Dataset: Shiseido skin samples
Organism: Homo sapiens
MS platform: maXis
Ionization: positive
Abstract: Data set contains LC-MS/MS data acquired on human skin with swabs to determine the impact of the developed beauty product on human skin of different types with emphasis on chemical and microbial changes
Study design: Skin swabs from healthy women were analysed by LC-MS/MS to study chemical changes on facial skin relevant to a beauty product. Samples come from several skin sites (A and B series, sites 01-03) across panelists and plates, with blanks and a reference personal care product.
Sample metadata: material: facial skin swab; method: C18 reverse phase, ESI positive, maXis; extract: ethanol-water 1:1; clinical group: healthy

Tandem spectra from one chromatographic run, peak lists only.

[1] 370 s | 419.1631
MZ, Intensity
175.137, 401
176.135, 868
295.011, 314
307.208, 318
341.268, 570
341.316, 467
365.146, 599
383.154, 1000
387.167, 355
396.220, 318
401.160, 756
402.159, 302
403.285, 384
419.166, 314

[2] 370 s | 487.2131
MZ, Intensity
133.103, 667
161.112, 683
181.048, 683
189.025, 846
205.144, 760
237.084, 752
271.134, 991
273.142, 837
291.174, 846
334.203, 718
413.330, 1000
440.187, 794
467.083, 846
467.823, 906

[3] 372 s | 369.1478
MZ, Intensity
147.066, 519
172.942, 463
183.145, 444
192.949, 506
208.964, 925
289.104, 544
297.136, 463
300.027, 1000
301.894, 544
311.014, 763
320.903, 494
335.305, 456
359.875, 719
367.201, 806

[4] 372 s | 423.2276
MZ, Intensity
99.009, 97
101.025, 264
113.130, 342
133.086, 109
175.132, 135
180.977, 383
198.989, 1000
200.999, 93
233.051, 92
277.075, 100
279.053, 106
319.136, 103
421.250, 122
421.344, 100

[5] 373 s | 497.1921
MZ, Intensity
192.947, 149
210.956, 199
272.966, 199
275.115, 569
277.133, 144
290.969, 248
293.126, 1000
294.127, 267
309.278, 147
323.085, 448
385.080, 337
403.098, 229
461.186, 173
479.200, 269

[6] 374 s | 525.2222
MZ, Intensity
89.057, 300
133.085, 439
204.767, 253
233.075, 248
251.083, 433
309.283, 518
314.206, 233
436.382, 251
445.286, 1000
446.290, 431
461.258, 257
467.213, 327
522.981, 265
523.308, 267

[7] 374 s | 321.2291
MZ, Intensity
159.071, 184
160.903, 728
184.946, 522
257.188, 772
269.109, 397
301.207, 338
315.127, 765
319.092, 316
319.217, 1000

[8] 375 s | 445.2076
MZ, Intensity
99.123, 91
139.078, 87
202.961, 669
202.995, 79
203.964, 100
220.974, 1000
221.021, 143
292.824, 79
315.088, 100
333.099, 934
333.183, 120
334.103, 181
363.309, 137
442.750, 81

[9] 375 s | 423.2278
MZ, Intensity
113.131, 351
114.134, 70
180.977, 183
193.161, 42
198.989, 1000
199.989, 107
200.986, 43
205.093, 60
277.139, 62
322.662, 75
335.150, 46
395.843, 68

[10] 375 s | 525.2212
MZ, Intensity
133.086, 228
207.051, 200
233.065, 215
269.180, 249
287.190, 257
288.194, 306
305.196, 198
309.273, 213
311.087, 261
313.199, 232
315.142, 194
445.286, 1000
467.210, 215
522.307, 196

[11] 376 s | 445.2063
MZ, Intensity
181.044, 144
202.961, 230
210.970, 189
220.970, 956
233.067, 194
251.085, 168
311.204, 143
333.095, 1000
361.305, 127
365.899, 210
420.189, 150
429.222, 131
443.295, 144
443.364, 131

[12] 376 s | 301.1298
MZ, Intensity
145.023, 688
170.969, 437
211.167, 528
227.196, 410
263.246, 278
275.149, 1000
299.143, 222

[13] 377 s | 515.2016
MZ, Intensity
121.070, 442
139.075, 333
192.953, 353
204.999, 369
239.098, 657
293.126, 728
374.947, 314
401.816, 340
495.396, 365
497.206, 1000
498.208, 513
498.491, 349
507.230, 311
512.411, 346

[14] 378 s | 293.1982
MZ, Intensity
160.057, 549
214.082, 231
232.932, 1000
235.165, 583
254.025, 528
267.056, 692
275.143, 198
275.191, 176
276.944, 923

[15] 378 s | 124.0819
MZ, Intensity
88.952, 282
124.084, 1000

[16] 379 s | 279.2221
MZ, Intensity
93.068, 330
107.082, 278
121.098, 316
131.083, 261
135.084, 380
149.096, 349
153.092, 630
167.108, 500
177.131, 349
181.129, 264
219.210, 1000
220.037, 220
243.207, 314
261.220, 316

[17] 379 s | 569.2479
MZ, Intensity
117.089, 675
143.131, 362
207.056, 429
225.162, 365
227.195, 311
255.229, 398
263.185, 325
383.167, 311
445.289, 494
446.276, 319
489.308, 667
545.278, 393
567.210, 1000
567.345, 384

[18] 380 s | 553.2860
MZ, Intensity
87.038, 177
89.056, 187
176.111, 163
273.182, 194
281.106, 156
365.160, 238
383.156, 153
391.734, 150
395.705, 204
404.245, 179
412.983, 151
473.343, 1000
474.351, 265
551.314, 148

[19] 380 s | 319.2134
MZ, Intensity
129.065, 258
182.943, 563
198.179, 374
205.912, 216
223.049, 689
233.131, 342
241.210, 652
261.064, 537
281.894, 416
290.960, 410
297.085, 452
300.252, 295
301.213, 1000
317.210, 316

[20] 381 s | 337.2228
MZ, Intensity
173.137, 824
189.023, 765
198.013, 559
247.162, 132
263.131, 456
275.840, 154
279.242, 559
319.285, 191
327.897, 1000
334.869, 228
335.238, 485

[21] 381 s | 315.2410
MZ, Intensity
101.098, 330
109.096, 359
129.055, 593
132.099, 367
147.116, 344
171.136, 359
205.194, 644
206.199, 359
223.205, 1000
271.165, 404
276.069, 363
290.094, 400
297.238, 992
297.267, 407

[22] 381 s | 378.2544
MZ, Intensity
140.037, 1000
140.059, 74
141.046, 76
225.060, 65
247.060, 60
266.130, 100
285.136, 78
315.901, 63
325.851, 57
330.380, 98
335.197, 63
343.227, 108
376.286, 71
376.707, 113

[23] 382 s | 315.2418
MZ, Intensity
103.039, 456
109.100, 167
127.146, 169
153.132, 159
173.014, 199
205.197, 1000
223.204, 616
224.208, 265
241.216, 356
242.217, 286
253.112, 172
292.064, 169
297.241, 551
299.246, 172

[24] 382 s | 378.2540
MZ, Intensity
140.036, 1000
165.077, 44
277.107, 66
285.167, 51
293.104, 55
312.887, 54
328.374, 69
332.901, 90
332.945, 66
336.716, 56
338.905, 56
359.241, 54
367.001, 60
376.213, 72

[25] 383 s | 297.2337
MZ, Intensity
179.135, 254
183.139, 1000
187.143, 235
190.962, 153
230.922, 207
233.231, 168
251.071, 141
251.237, 694
253.973, 163
263.237, 210
274.007, 175
279.226, 203
280.233, 203
287.691, 158

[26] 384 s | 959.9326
MZ, Intensity
294.153, 193
323.124, 290
364.267, 220
399.140, 196
422.230, 198
426.250, 213
675.401, 290
757.926, 255
761.058, 208
819.144, 309
899.770, 250
924.043, 233
955.571, 542
956.584, 1000

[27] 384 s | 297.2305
MZ, Intensity
85.061, 191
93.068, 179
95.083, 164
141.131, 316
161.130, 138
169.162, 203
183.142, 618
198.214, 140
233.225, 164
251.241, 372
252.239, 189
279.233, 1000
280.233, 353
295.217, 214

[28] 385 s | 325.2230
MZ, Intensity
167.073, 100
175.146, 58
186.122, 124
204.131, 101
229.073, 156
254.171, 101
267.160, 113
277.875, 182
290.927, 73
307.219, 64
308.903, 98
309.241, 58
323.145, 56
323.256, 1000

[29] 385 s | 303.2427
MZ, Intensity
83.083, 154
85.100, 110
96.088, 139
99.123, 133
123.117, 117
137.129, 125
186.112, 119
193.195, 282
211.202, 787
212.213, 313
266.253, 103
285.241, 1000
285.298, 140
286.241, 245

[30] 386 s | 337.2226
MZ, Intensity
167.093, 710
223.209, 699
239.015, 742
254.868, 602
286.843, 925
305.248, 828
316.197, 581
335.265, 1000

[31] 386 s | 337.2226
MZ, Intensity
86.103, 165
98.976, 862
155.104, 605
175.134, 844
195.119, 550
219.216, 624
257.089, 1000
283.168, 761
303.187, 669
319.157, 367
335.014, 404
335.204, 376
335.276, 605

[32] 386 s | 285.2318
MZ, Intensity
81.067, 567
85.097, 427
95.083, 484
96.090, 554
109.100, 561
129.088, 516
144.122, 439
149.177, 510
181.154, 593
219.968, 472
221.144, 516
249.221, 1000
268.272, 414
283.262, 822

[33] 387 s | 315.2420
MZ, Intensity
85.067, 186
93.071, 192
95.077, 209
109.100, 317
121.101, 246
136.118, 169
167.192, 179
205.195, 862
223.203, 428
224.212, 225
241.222, 238
297.241, 1000
313.210, 309
315.246, 264

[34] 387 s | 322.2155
MZ, Intensity
97.099, 298
101.071, 439
109.100, 707
117.067, 431
121.034, 363
131.002, 324
183.084, 321
194.911, 279
211.208, 366
211.232, 279
217.127, 328
251.076, 366
286.245, 584
303.185, 1000

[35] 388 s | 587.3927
MZ, Intensity
83.084, 526
89.061, 760
97.104, 864
133.084, 526
145.015, 557
189.042, 490
281.203, 526
302.151, 510
305.160, 1000
377.222, 687
453.437, 693
529.792, 599
564.350, 479
585.395, 677

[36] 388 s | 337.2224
MZ, Intensity
95.115, 929
226.993, 586
228.126, 586
266.853, 656
290.890, 697
315.374, 687
316.912, 778
318.884, 1000

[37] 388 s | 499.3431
MZ, Intensity
89.069, 509
123.089, 397
133.086, 491
246.127, 415
255.234, 451
257.245, 486
272.830, 410
283.175, 830
333.367, 460
433.781, 442
475.216, 451
477.964, 415
488.929, 567
497.310, 1000

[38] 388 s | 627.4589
MZ, Intensity
154.129, 216
255.229, 339
325.232, 1000
326.241, 408
368.160, 207
406.211, 353
435.324, 209
439.038, 267
454.311, 262
468.313, 267
471.511, 214
523.202, 253
607.349, 239
625.349, 241

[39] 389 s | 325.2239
MZ, Intensity
95.088, 892
153.122, 412
265.195, 466
276.904, 372
277.868, 662
283.151, 372
293.201, 757
306.214, 547
306.253, 338
323.255, 1000

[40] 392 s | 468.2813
MZ, Intensity
109.098, 204
133.083, 263
157.101, 259
177.120, 436
185.152, 222
283.173, 1000
307.834, 226
316.230, 200
316.387, 196
333.208, 289
349.062, 191
412.795, 189
444.238, 244
465.288, 275

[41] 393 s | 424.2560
MZ, Intensity
85.093, 161
89.060, 235
133.084, 257
178.120, 137
232.920, 185
239.146, 1000
243.181, 126
262.119, 139
275.095, 124
287.191, 126
338.886, 178
339.214, 167
361.197, 222
406.252, 124

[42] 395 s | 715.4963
MZ, Intensity
89.057, 541
111.113, 153
133.084, 1000
199.100, 160
257.242, 323
257.306, 150
321.855, 151
371.221, 165
478.351, 157
502.125, 151
547.334, 214
649.440, 461
674.281, 162
713.405, 272

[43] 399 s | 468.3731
MZ, Intensity
89.059, 46
133.086, 127
177.112, 133
283.175, 160
451.363, 1000
452.365, 285
453.369, 41

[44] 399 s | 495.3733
MZ, Intensity
89.057, 410
133.085, 1000
177.115, 444
215.145, 764
221.134, 534
257.246, 326
283.186, 211
319.203, 212
327.203, 320
331.213, 248
389.245, 298
447.283, 220
493.315, 690
493.822, 292

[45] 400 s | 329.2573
MZ, Intensity
95.084, 143
97.063, 176
103.038, 383
109.101, 144
121.101, 208
123.116, 104
149.130, 82
151.148, 100
219.210, 770
237.220, 1000
238.226, 198
255.234, 129
311.255, 748
312.258, 189

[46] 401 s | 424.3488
MZ, Intensity
89.058, 106
151.096, 45
239.145, 79
240.155, 54
257.250, 60
308.947, 42
407.336, 1000
408.341, 238

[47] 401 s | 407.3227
MZ, Intensity
89.057, 770
98.104, 203
133.084, 895
151.101, 223
152.997, 205
169.195, 318
173.133, 188
177.114, 294
221.217, 320
239.150, 592
257.251, 1000
299.188, 333
356.322, 198
405.278, 521

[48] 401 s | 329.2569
MZ, Intensity
95.084, 52
103.037, 155
121.100, 155
123.116, 73
135.116, 78
137.133, 130
149.130, 71
219.209, 540
237.221, 1000
238.223, 213
255.230, 156
256.232, 52
311.256, 541
312.262, 102

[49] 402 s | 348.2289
MZ, Intensity
93.066, 214
112.026, 457
136.123, 193
149.007, 193
195.066, 252
230.130, 476
237.222, 462
239.145, 210
293.180, 524
311.187, 1000
311.870, 245
312.184, 347
329.199, 951
329.266, 783

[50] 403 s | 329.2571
MZ, Intensity
97.097, 160
103.037, 213
121.100, 307
127.115, 117
135.116, 157
149.130, 231
197.228, 107
219.210, 388
220.214, 290
237.220, 1000
238.225, 373
255.225, 146
311.253, 679
312.259, 261

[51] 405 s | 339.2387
MZ, Intensity
163.110, 674
171.116, 450
184.203, 783
198.217, 628
200.236, 845
201.239, 659
282.250, 582
293.219, 519
294.271, 372
321.303, 465
323.081, 620
337.106, 1000

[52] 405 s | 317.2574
MZ, Intensity
81.067, 100
95.085, 235
97.101, 159
109.102, 130
123.116, 75
137.133, 100
177.103, 80
207.209, 81
208.217, 81
225.219, 450
226.227, 136
244.271, 71
299.257, 1000
300.260, 214

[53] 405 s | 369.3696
MZ, Intensity
135.120, 113
191.029, 100
293.181, 135
311.187, 237
312.191, 169
324.326, 1000
325.335, 231
329.201, 348
330.199, 144
348.235, 477
348.744, 149
349.255, 215
349.400, 108
358.265, 139

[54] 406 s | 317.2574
MZ, Intensity
95.086, 112
97.107, 51
97.118, 56
110.104, 45
123.116, 194
127.147, 49
137.136, 54
225.220, 489
225.249, 50
226.220, 73
243.233, 88
281.250, 77
299.257, 1000
300.260, 70

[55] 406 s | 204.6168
MZ, Intensity
97.106, 248
107.084, 227
121.098, 311
131.003, 583
135.117, 268
137.007, 236
149.009, 1000
152.149, 210
162.970, 222
167.023, 838
169.158, 260
185.035, 333
193.118, 708
202.122, 562

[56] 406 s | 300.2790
MZ, Intensity
85.096, 360
95.085, 235
109.101, 1000
111.113, 327
145.105, 66
151.150, 198
169.158, 187
233.985, 243
263.235, 261
263.261, 195
281.899, 305
282.246, 184
283.263, 518
284.255, 198

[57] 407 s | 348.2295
MZ, Intensity
97.065, 211
123.117, 218
135.117, 255
219.211, 485
223.047, 374
237.221, 1000
238.218, 196
293.175, 284
311.193, 751
311.259, 267
312.193, 522
329.198, 780
329.275, 401
330.267, 229

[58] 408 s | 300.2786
MZ, Intensity
80.948, 568
129.092, 520
139.140, 284
205.051, 304
239.234, 1000
240.248, 439
242.280, 487
264.236, 466
281.248, 432
282.267, 824
282.342, 155
283.264, 838
284.264, 1000

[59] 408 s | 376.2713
MZ, Intensity
183.117, 351
250.075, 829
264.116, 504
306.176, 441
322.086, 1000
346.269, 162
353.171, 820
365.164, 955
367.169, 450
374.242, 594

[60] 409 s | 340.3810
MZ, Intensity
163.145, 640
200.237, 599
205.125, 599
205.166, 812
219.023, 656
230.902, 623
249.118, 730
255.122, 943
259.088, 869
266.868, 640
296.298, 886
320.985, 623
321.896, 984
337.902, 1000

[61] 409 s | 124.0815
MZ, Intensity
84.042, 166
124.085, 1000

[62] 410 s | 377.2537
MZ, Intensity
195.115, 683
206.125, 505
245.017, 653
267.053, 693
269.225, 980
281.144, 1000
301.100, 525
337.173, 327
342.863, 594
358.230, 841
375.305, 762

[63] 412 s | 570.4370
MZ, Intensity
133.084, 435
177.113, 290
212.104, 158
241.209, 159
269.254, 167
287.190, 187
301.097, 171
331.164, 159
371.229, 1000
372.241, 216
553.425, 333
568.019, 209
568.381, 159
568.419, 161

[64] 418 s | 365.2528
MZ, Intensity
158.996, 887
216.112, 591
272.885, 609
301.153, 574
303.177, 643
311.113, 696
319.156, 765
323.265, 565
337.167, 635
339.170, 870
343.208, 643
343.229, 1000
363.120, 556
363.174, 765

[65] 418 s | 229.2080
MZ, Intensity
89.057, 1000
97.993, 407
101.055, 512
103.071, 412
135.115, 904
139.117, 573
145.118, 804
165.164, 648
173.164, 502
177.147, 899
187.167, 568
191.163, 452
211.924, 387
212.140, 457

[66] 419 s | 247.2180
MZ, Intensity
97.065, 218
176.117, 43
191.180, 56
195.128, 102
199.166, 78
212.213, 66
224.981, 46
229.215, 1000
229.283, 101
230.041, 76
230.213, 108
230.971, 72
240.021, 66

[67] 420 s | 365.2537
MZ, Intensity
135.066, 290
191.077, 345
223.933, 460
226.947, 230
230.940, 345
283.187, 282
319.158, 226
325.124, 417
329.759, 317
331.171, 254
344.171, 1000
355.119, 365
360.190, 405
363.753, 333

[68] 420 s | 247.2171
MZ, Intensity
95.081, 100
117.088, 115
124.084, 197
174.170, 124
184.106, 168
194.138, 182
221.160, 62
229.214, 1000
229.269, 111
230.219, 168
231.219, 79

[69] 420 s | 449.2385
MZ, Intensity
138.904, 67
223.087, 52
255.231, 108
256.238, 94
289.230, 101
321.377, 81
351.284, 54
352.020, 99
369.293, 1000
370.295, 253
372.195, 50
388.866, 51
415.291, 61
427.758, 71

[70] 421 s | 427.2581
MZ, Intensity
89.060, 179
113.130, 119
141.159, 138
151.090, 197
162.018, 128
286.280, 120
299.251, 107
299.891, 124
332.212, 135
340.974, 130
344.220, 111
347.316, 1000
348.316, 465
425.320, 141

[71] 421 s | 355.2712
MZ, Intensity
80.946, 365
123.132, 205
155.150, 357
175.129, 242
240.920, 328
263.234, 553
290.904, 340
318.186, 357
325.185, 406
331.300, 271
335.188, 357
336.988, 279
337.322, 275
353.269, 1000

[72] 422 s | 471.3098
MZ, Intensity
99.076, 513
99.985, 246
113.060, 270
177.115, 216
203.181, 331
283.262, 306
303.288, 254
319.151, 355
322.353, 259
391.338, 1000
392.351, 219
410.823, 213
424.228, 238
469.772, 243

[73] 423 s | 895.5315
MZ, Intensity
177.112, 122
207.101, 136
227.127, 122
235.965, 158
259.127, 118
311.287, 118
366.263, 118
407.211, 142
568.339, 207
639.322, 139
640.347, 122
842.986, 119
892.637, 164
893.571, 1000

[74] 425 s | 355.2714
MZ, Intensity
93.066, 69
99.080, 60
109.103, 71
135.076, 63
246.298, 71
263.231, 219
263.261, 62
310.902, 65
331.301, 107
332.295, 59
335.185, 86
337.294, 61
353.264, 1000
355.276, 79

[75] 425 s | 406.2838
MZ, Intensity
140.037, 1000
142.033, 46

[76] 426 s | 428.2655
MZ, Intensity
162.018, 1000
162.056, 79
163.019, 120
164.015, 46
208.951, 53
231.075, 49
324.325, 125
326.339, 55
343.206, 42
414.927, 48

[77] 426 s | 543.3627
MZ, Intensity
115.074, 178
117.090, 755
157.119, 212
175.133, 1000
186.123, 276
233.172, 525
313.199, 372
331.213, 287
371.240, 254
389.249, 813
390.256, 254
445.278, 236
447.294, 879
505.335, 527

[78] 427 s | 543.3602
MZ, Intensity
81.029, 317
117.089, 554
175.133, 297
186.125, 249
233.174, 442
244.163, 279
313.196, 292
331.207, 418
389.247, 619
445.279, 245
447.293, 1000
448.303, 322
505.340, 459
541.369, 786

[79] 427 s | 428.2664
MZ, Intensity
99.051, 45
162.019, 1000
163.017, 61
164.013, 61
324.327, 120

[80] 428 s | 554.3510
MZ, Intensity
175.135, 549
186.132, 254
218.928, 369
225.071, 261
331.209, 308
349.703, 315
389.252, 888
447.294, 651
473.328, 268
505.335, 458
543.888, 303
551.367, 1000
551.885, 265
552.393, 496

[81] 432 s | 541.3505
MZ, Intensity
102.097, 164
133.086, 540
134.090, 164
177.119, 227
221.134, 160
295.257, 186
327.199, 1000
329.200, 235
341.231, 164
399.223, 290
437.926, 179
523.424, 263
538.298, 196
539.332, 227

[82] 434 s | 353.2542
MZ, Intensity
123.091, 547
157.187, 137
180.151, 122
206.159, 446
269.012, 748
290.729, 187
311.107, 561
331.304, 1000
332.302, 921
343.987, 130
351.259, 374
351.320, 561

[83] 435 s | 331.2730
MZ, Intensity
178.076, 155
190.097, 419
198.077, 705
199.080, 574
227.169, 256
239.235, 651
239.263, 527
240.244, 1000
243.216, 372
267.022, 147
289.096, 636
313.268, 767
329.219, 171

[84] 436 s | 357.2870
MZ, Intensity
93.069, 58
95.087, 49
109.098, 67
111.113, 55
132.098, 56
157.157, 52
247.242, 244
248.241, 91
265.251, 1000
266.253, 164
283.268, 98
339.288, 577
340.291, 139
355.270, 118

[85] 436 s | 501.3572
MZ, Intensity
160.986, 422
250.008, 353
307.229, 364
309.278, 384
328.043, 353
357.232, 326
429.275, 434
444.243, 759
460.224, 492
480.230, 488
481.236, 488
482.236, 500
496.242, 330
499.374, 1000

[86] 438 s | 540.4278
MZ, Intensity
89.058, 156
133.083, 95
177.113, 112
283.174, 78
285.275, 71
309.277, 65
327.194, 115
329.312, 54
435.370, 45
523.420, 1000
524.425, 175

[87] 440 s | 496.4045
MZ, Intensity
89.059, 115
133.081, 60
177.110, 127
213.227, 41
241.250, 55
283.175, 175
285.274, 77
391.344, 46
441.213, 101
479.391, 1000
480.394, 345
481.254, 58
481.396, 79
481.433, 48

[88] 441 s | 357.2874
MZ, Intensity
95.084, 70
99.082, 76
121.102, 115
124.122, 68
135.117, 139
165.189, 73
169.162, 73
247.241, 303
248.248, 153
265.253, 928
266.255, 363
283.263, 76
339.287, 1000
340.291, 140

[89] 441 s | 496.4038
MZ, Intensity
117.091, 172
133.085, 202
177.111, 325
197.224, 200
270.917, 167
283.261, 248
311.302, 162
347.163, 203
442.228, 152
476.311, 203
479.340, 143
479.396, 1000
480.393, 510
494.767, 142

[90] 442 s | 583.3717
MZ, Intensity
133.088, 587
175.130, 968
225.119, 528
225.256, 729
254.142, 688
309.278, 546
331.219, 739
377.261, 528
389.246, 711
447.295, 1000
506.334, 606
548.343, 523
561.256, 592
580.388, 831

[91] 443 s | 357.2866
MZ, Intensity
95.084, 159
118.081, 139
135.121, 251
149.131, 148
165.167, 130
178.165, 139
247.240, 208
265.250, 1000
266.251, 143
283.261, 234
338.299, 132
339.287, 268
340.292, 234
357.289, 190
